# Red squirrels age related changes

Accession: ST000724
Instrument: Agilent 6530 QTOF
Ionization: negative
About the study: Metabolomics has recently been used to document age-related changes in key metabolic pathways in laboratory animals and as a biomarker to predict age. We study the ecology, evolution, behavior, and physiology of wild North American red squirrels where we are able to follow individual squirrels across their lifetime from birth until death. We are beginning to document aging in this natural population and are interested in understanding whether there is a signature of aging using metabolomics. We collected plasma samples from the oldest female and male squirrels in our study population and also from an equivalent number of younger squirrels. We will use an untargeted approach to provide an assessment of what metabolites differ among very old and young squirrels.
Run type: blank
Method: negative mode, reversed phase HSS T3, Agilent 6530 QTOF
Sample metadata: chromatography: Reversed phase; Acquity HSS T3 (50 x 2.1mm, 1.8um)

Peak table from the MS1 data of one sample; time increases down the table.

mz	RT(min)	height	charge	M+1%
566.333	19.61	3.2e3	1	40
681.346	19.62	1.4e3	1	46
580.325	19.64	2.8e3	1	32
529.268	19.65	2.6e3	-	-
293.143	19.68	2.5e3	-	-
995.658	19.68	1.6e3	1	67
498.930	19.69	7.2e3	1	11
335.222	19.70	5.6e3	1	23
225.066	19.72	1.5e3	-	-
311.222	19.73	5.2e3	1	19
627.374	19.73	3.2e3	1	43
134.864	19.74	1.5e3	-	-
459.272	19.74	1.3e3	1	41
982.991	19.76	1.6e3	-	-
351.217	19.77	2.2e3	1	32
243.196	19.78	2.5e3	1	20
513.297	19.78	1.7e3	-	-
523.328	19.79	3.3e3	1	45
134.892	19.79	2.7e3	-	-
425.201	19.79	1.9e3	-	-
411.203	19.80	4.9e3	1	25
279.866	19.81	1.5e3	-	-
433.280	19.83	3.1e3	1	31
233.155	19.84	8.6e3	1	21
495.297	19.85	8.2e3	1	33
233.154	19.85	8.0e3	1	22
453.283	19.86	1.9e3	1	42
613.231	19.88	3.5e3	-	-
614.238	19.88	3.2e3	-	-
615.246	19.89	6.1e3	1	37
484.268	19.91	2.6e3	-	-
656.344	19.91	1.8e3	1	40
343.994	19.93	1.3e3	-	-
295.191	19.95	1.4e3	-	-
134.864	19.95	1.4e3	-	-
433.260	19.97	2.6e3	1	34
134.893	19.97	2.4e3	-	-
277.180	19.98	8.7e3	1	22
570.300	19.98	2.6e3	1	41
648.315	19.98	1.4e3	1	29
